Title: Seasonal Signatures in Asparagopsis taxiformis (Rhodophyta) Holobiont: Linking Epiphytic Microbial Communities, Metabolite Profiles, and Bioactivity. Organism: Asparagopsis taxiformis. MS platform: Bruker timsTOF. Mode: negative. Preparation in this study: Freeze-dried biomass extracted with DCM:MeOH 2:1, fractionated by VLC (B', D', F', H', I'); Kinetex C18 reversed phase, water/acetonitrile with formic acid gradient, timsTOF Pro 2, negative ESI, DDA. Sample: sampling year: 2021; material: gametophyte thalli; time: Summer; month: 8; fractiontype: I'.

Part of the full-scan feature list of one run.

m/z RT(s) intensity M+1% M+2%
337.3116 670 5.3e3 - -
641.4576 670 4.8e3 45 -
130.9442 670 4.6e3 - -
434.3087 671 1.5e4 28 -
732.3297 671 3.7e3 - -
437.3991 671 3.1e3 - -
367.3000 674 1.2e4 32 -
817.5677 676 1.0e4 44 17
623.5733 676 7.8e3 46 -
435.3841 676 5.8e3 30 -
847.5568 676 3.8e3 - -
609.5576 677 2.2e4 44 11
831.5832 677 6.8e3 49 -
807.5381 677 3.8e3 50 -
709.5049 679 6.1e3 54 19
723.5197 679 3.6e3 52 -
553.4838 679 3.5e3 46 -
282.2806 680 2.0e4 19 -
595.4944 680 3.8e3 - -
353.3428 681 9.5e4 25 4
686.3085 681 8.0e4 31 6
672.2728 681 4.1e3 - -
700.3242 683 2.0e4 32 8
140.9380 683 7.0e3 - -
138.9402 684 6.7e3 - -
437.4002 688 3.3e3 - -
600.5318 688 2.9e3 - -
601.5270 690 2.6e3 - -
599.5288 691 6.9e3 - -
176.9497 697 4.3e3 - -
174.9537 697 2.7e3 - -
154.9475 698 4.4e3 - -
122.9695 700 1.4e4 - -
237.9158 700 5.5e3 - -
376.8560 700 4.2e3 - -
238.9123 701 1.9e4 - -
118.9248 701 9.0e3 - -
318.8853 701 6.9e3 22 56
200.8928 701 4.7e3 - -
378.8521 701 3.3e3 - -
